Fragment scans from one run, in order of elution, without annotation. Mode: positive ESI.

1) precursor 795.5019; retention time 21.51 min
491.2611 <4>; 795.5013 <100>

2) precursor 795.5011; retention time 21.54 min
85.0279 <3>; 491.2595 <4>; 795.5013 <100>

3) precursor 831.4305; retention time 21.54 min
329.0269 <6>; 577.2018 <5>; 831.4290 <100>

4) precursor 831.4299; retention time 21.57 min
329.0273 <6>; 829.5526 <7>; 831.4279 <100>

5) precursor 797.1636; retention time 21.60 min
795.4987 <100>; 797.1609 <9>

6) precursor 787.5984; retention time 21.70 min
719.4703 <7>; 785.5317 <15>; 786.0348 <15>; 787.6005 <100>

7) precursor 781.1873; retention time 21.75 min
781.1873 <100>

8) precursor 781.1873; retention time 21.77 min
781.1879 <100>

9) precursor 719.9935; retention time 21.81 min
719.4897 <100>; 719.9924 <76>

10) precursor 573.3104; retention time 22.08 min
573.3094 <100>

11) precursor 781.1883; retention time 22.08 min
781.1859 <100>

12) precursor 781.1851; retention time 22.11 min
748.5095 <4>; 781.1872 <100>

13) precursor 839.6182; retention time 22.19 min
226.9521 <6>; 537.3923 <7>; 611.4037 <6>; 771.6470 <20>; 772.6442 <10>; 839.6139 <100>

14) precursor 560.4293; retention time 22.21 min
560.4284 <100>

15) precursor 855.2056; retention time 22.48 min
73.0466 <4>; 855.2059 <100>

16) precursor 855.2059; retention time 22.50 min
787.5974 <4>; 855.2059 <100>

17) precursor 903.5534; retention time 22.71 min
405.2081 <13>; 419.2236 <6>; 420.2308 <21>; 421.2378 <21>; 422.2419 <7>; 433.2382 <8>; 434.2455 <7>; 447.2183 <6>; 451.2131 <25>; 452.2170 <9>; 464.2198 <6>; 465.2287 <33>; 466.2324 <12>; 478.2357 <10>; 479.2425 <8>; 488.2205 <13>; 491.2083 <7>; 493.2603 <18>; 494.2641 <7>; 503.2443 <44>; 504.2474 <17>; 521.2546 <10>; 523.2341 <14>; 537.2502 <29>; 538.2559 <21>; 565.2453 <12>; 581.2762 <6>; 607.2557 <9>; 624.2587 <7>; 625.2661 <74>; 626.2696 <28>; 627.2729 <6>; 885.5535 <35>; 886.5564 <22>; 887.5594 <7>; 903.5638 <100>

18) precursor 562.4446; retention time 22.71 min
320.2194 <4>; 562.4443 <100>

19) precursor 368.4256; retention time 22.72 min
368.4257 <100>

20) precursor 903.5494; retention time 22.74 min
405.2079 <13>; 419.2225 <7>; 420.2312 <22>; 421.2381 <25>; 422.2425 <7>; 433.2393 <9>; 434.2458 <10>; 449.1973 <7>; 451.2131 <30>; 452.2166 <10>; 464.2202 <8>; 465.2288 <42>; 466.2324 <16>; 477.2285 <7>; 478.2360 <12>; 479.2427 <9>; 488.2209 <16>; 491.2076 <8>; 493.2603 <19>; 494.2638 <7>; 503.2448 <52>; 504.2479 <20>; 521.2545 <11>; 523.2349 <16>; 537.2501 <36>; 538.2560 <26>; 565.2451 <16>; 581.2762 <8>; 607.2558 <13>; 624.2585 <9>; 625.2660 <100>; 626.2693 <39>; 627.2730 <8>; 885.5526 <44>; 886.5559 <28>; 887.5596 <8>

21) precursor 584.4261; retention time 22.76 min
298.2380 <3>; 342.2015 <13>; 584.4263 <100>

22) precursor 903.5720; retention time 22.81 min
405.2082 <12>; 407.2225 <6>; 419.2234 <6>; 420.2312 <20>; 421.2381 <21>; 422.2423 <6>; 433.2390 <7>; 434.2457 <8>; 447.2184 <7>; 451.2136 <28>; 452.2166 <9>; 465.2287 <35>; 466.2334 <13>; 477.2287 <7>; 478.2363 <12>; 479.2432 <7>; 488.2208 <12>; 491.2080 <7>; 493.2599 <19>; 494.2638 <7>; 503.2446 <44>; 504.2478 <16>; 521.2550 <11>; 523.2342 <14>; 537.2499 <29>; 538.2557 <20>; 565.2448 <13>; 581.2767 <6>; 607.2546 <10>; 624.2577 <6>; 625.2657 <76>; 626.2693 <30>; 885.5530 <35>; 886.5560 <22>; 887.5590 <7>; 903.5632 <100>

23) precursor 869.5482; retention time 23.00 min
429.2081 <6>; 430.2145 <5>; 431.2219 <3>; 443.2231 <3>; 444.2312 <11>; 445.2022 <2>; 445.2384 <11>; 446.2434 <4>; 457.2025 <2>; 458.2102 <2>; 458.2465 <5>; 459.2180 <11>; 459.2548 <12>; 460.2234 <6>; 460.2584 <4>; 461.2323 <3>; 472.2262 <7>; 473.2336 <17>; 474.2403 <11>; 475.2466 <4>; 485.2341 <3>; 486.2405 <3>; 487.2499 <53>; 488.2534 <19>; 489.2293 <4>; 489.2560 <3>; 490.2338 <3>; 503.2082 <2>; 503.2445 <4>; 517.2238 <3>; 531.2399 <12>; 532.2446 <7>; 533.2503 <2>; 591.2610 <20>; 592.2645 <7>; 869.5584 <100>

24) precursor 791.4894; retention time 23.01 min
723.5024 <100>; 724.5062 <36>; 725.5107 <10>; 789.6052 <7>

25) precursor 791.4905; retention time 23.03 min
85.0280 <2>; 95.0856 <2>; 723.5033 <100>; 724.5075 <42>; 725.5093 <11>; 726.5094 <2>; 745.4865 <2>; 789.6073 <3>

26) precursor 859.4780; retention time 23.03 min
723.5033 <100>; 724.5065 <46>; 725.5093 <11>

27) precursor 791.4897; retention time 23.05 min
495.2943 <2>; 723.5035 <100>; 724.5068 <40>; 725.5089 <12>; 726.5107 <2>; 745.4857 <2>; 789.6060 <2>

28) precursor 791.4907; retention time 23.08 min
723.5026 <100>; 724.5054 <48>; 725.5084 <10>; 745.4801 <3>; 789.6035 <5>

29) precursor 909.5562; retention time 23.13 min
498.2011 <2>; 499.2118 <2>; 508.1847 <3>; 522.2028 <5>; 523.2064 <2>; 537.2265 <15>; 538.2296 <5>; 555.2374 <6>; 556.2389 <2>; 581.2172 <3>; 582.2208 <2>; 587.2621 <5>; 588.2661 <2>; 613.2415 <9>; 614.2440 <2>; 630.2452 <1>; 631.2534 <58>; 632.2567 <25>; 633.2600 <5>; 909.5508 <100>

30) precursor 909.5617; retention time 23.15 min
460.2248 <2>; 508.1862 <3>; 522.2038 <5>; 523.2056 <2>; 537.2264 <14>; 538.2303 <5>; 555.2363 <6>; 556.2385 <2>; 581.2178 <3>; 582.2197 <2>; 587.2625 <4>; 588.2673 <2>; 613.2428 <6>; 614.2458 <3>; 629.2361 <1>; 630.2394 <1>; 631.2531 <67>; 632.2563 <27>; 633.2601 <6>; 909.5502 <100>

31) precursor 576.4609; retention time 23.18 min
575.4130 <10>; 576.4172 <3>; 576.4601 <100>

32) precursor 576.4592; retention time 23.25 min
334.2362 <2>; 576.4604 <100>

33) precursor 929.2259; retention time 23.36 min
651.2803 <5>; 929.2247 <100>

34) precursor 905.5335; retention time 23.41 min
420.2300 <8>; 431.2222 <5>; 443.1858 <5>; 458.2085 <5>; 459.2183 <17>; 460.2225 <11>; 467.1979 <5>; 479.1624 <21>; 480.1685 <10>; 481.1686 <5>; 493.1779 <15>; 494.1849 <20>; 495.1919 <13>; 496.1815 <6>; 503.2439 <10>; 539.1839 <8>; 567.2164 <17>; 568.2186 <5>; 569.2150 <7>; 625.2660 <18>; 626.2283 <13>; 626.2687 <6>; 627.2360 <100>; 628.2387 <38>; 629.2336 <32>; 630.2374 <10>; 885.5507 <7>; 886.5597 <8>; 903.5632 <20>; 905.5330 <21>

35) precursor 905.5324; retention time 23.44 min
226.9513 <7>; 430.9134 <6>; 431.2219 <5>; 443.1865 <7>; 445.2008 <6>; 457.2018 <6>; 458.2093 <6>; 459.2161 <19>; 460.2240 <12>; 461.2293 <6>; 465.2296 <6>; 467.1994 <9>; 479.1611 <16>; 480.1675 <10>; 481.1717 <9>; 493.1779 <26>; 494.1851 <30>; 495.1891 <17>; 496.1861 <8>; 497.1903 <6>; 503.2443 <7>; 539.1840 <7>; 567.2156 <20>; 568.2180 <10>; 569.2121 <6>; 625.2668 <11>; 626.2271 <13>; 626.2661 <9>; 627.2358 <100>; 628.2385 <50>; 629.2346 <49>; 630.2354 <12>; 885.5490 <6>; 886.5534 <10>; 903.5615 <18>; 905.5314 <24>

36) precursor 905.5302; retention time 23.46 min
90.9764 <4>; 226.9515 <4>; 429.2061 <4>; 431.2224 <5>; 445.2381 <4>; 459.2170 <15>; 460.2238 <9>; 465.1471 <5>; 465.2281 <4>; 467.1982 <5>; 479.1626 <10>; 480.1676 <9>; 481.1750 <5>; 493.1790 <15>; 494.1855 <20>; 495.1913 <15>; 496.1804 <5>; 497.1901 <4>; 503.2421 <6>; 504.2487 <4>; 507.1938 <5>; 539.1830 <5>; 567.2151 <20>; 568.2192 <7>; 569.2136 <7>; 625.2627 <12>; 626.2267 <12>; 626.2670 <5>; 627.2357 <100>; 628.2374 <47>; 629.2338 <35>; 630.2355 <12>; 886.5543 <5>; 887.5583 <4>; 903.5613 <16>; 905.5304 <24>

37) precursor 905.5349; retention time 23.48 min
90.9767 <4>; 421.2352 <3>; 443.1858 <4>; 444.1912 <4>; 458.2083 <6>; 459.2165 <15>; 459.2539 <3>; 460.2224 <10>; 461.2311 <3>; 466.1501 <4>; 467.1982 <4>; 479.1625 <17>; 480.1679 <10>; 481.1748 <7>; 493.1777 <17>; 494.1851 <23>; 495.1909 <15>; 496.1833 <9>; 503.2444 <5>; 507.1916 <5>; 539.1846 <8>; 567.2153 <23>; 568.2187 <8>; 569.2137 <6>; 625.2662 <9>; 626.2278 <10>; 626.2667 <4>; 627.2364 <100>; 628.2387 <44>; 629.2343 <38>; 630.2375 <8>; 886.5547 <4>; 903.5612 <10>; 905.5322 <21>

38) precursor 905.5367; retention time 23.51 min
226.9514 <3>; 430.9142 <3>; 443.1865 <4>; 445.2021 <4>; 458.2106 <4>; 459.2172 <17>; 460.2229 <8>; 461.2289 <3>; 465.1464 <4>; 467.1989 <4>; 479.1631 <15>; 480.1685 <9>; 481.1601 <5>; 481.1761 <5>; 493.1796 <19>; 494.1855 <22>; 495.1908 <17>; 496.1874 <6>; 497.1915 <6>; 503.2444 <6>; 507.1945 <4>; 539.1838 <8>; 567.2150 <20>; 568.2192 <5>; 569.2127 <5>; 607.2531 <3>; 625.2645 <7>; 626.2297 <11>; 627.2367 <100>; 628.2389 <38>; 629.2348 <32>; 630.2368 <8>; 841.6307 <4>; 886.5517 <5>; 903.5610 <8>; 905.5337 <21>

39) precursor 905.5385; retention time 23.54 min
90.9766 <4>; 226.9514 <3>; 430.9124 <3>; 431.2228 <3>; 445.2034 <4>; 458.2095 <5>; 459.2173 <14>; 460.2243 <9>; 465.1466 <5>; 466.1557 <3>; 467.1999 <4>; 479.1631 <20>; 480.1686 <9>; 481.1762 <8>; 482.1677 <3>; 493.1791 <19>; 494.1865 <25>; 495.1931 <18>; 496.1862 <6>; 497.1901 <3>; 503.2458 <3>; 507.1954 <4>; 539.1848 <4>; 541.1808 <3>; 567.2163 <19>; 568.2189 <6>; 569.2145 <5>; 625.2647 <6>; 626.2287 <11>; 627.2372 <100>; 628.2394 <43>; 629.2349 <34>; 630.2352 <8>; 841.6296 <5>; 903.5642 <7>; 905.5349 <20>

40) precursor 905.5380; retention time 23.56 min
431.1874 <3>; 431.2252 <3>; 443.1872 <3>; 444.1946 <3>; 445.2014 <3>; 451.2157 <3>; 459.2180 <12>; 460.2235 <8>; 465.1485 <4>; 466.1536 <3>; 467.2002 <5>; 469.1968 <3>; 479.1642 <15>; 480.1683 <9>; 481.1764 <8>; 482.1797 <3>; 493.1790 <16>; 494.1867 <20>; 495.1927 <13>; 496.1894 <6>; 497.1876 <3>; 503.2437 <3>; 507.1946 <3>; 539.1849 <7>; 567.2159 <17>; 568.2186 <8>; 569.2141 <4>; 625.2645 <5>; 626.2291 <12>; 627.2377 <100>; 628.2413 <39>; 629.2363 <36>; 630.2372 <10>; 841.6339 <7>; 903.5633 <7>; 905.5349 <22>

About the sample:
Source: Pseudo-nitzschia multistriata
MS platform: Bruker Daltonics maXis series
Preparation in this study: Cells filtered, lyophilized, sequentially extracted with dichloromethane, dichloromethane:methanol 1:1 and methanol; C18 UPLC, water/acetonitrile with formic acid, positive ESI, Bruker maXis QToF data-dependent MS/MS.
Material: cell pellet endo-metabolites
Medium: artificial sea water
Study: MetaboLights MTBLS1714 - GNPS A metabolomics exploration of the sexual phase in the marine diatom Pseudo-nitzschia multistriata
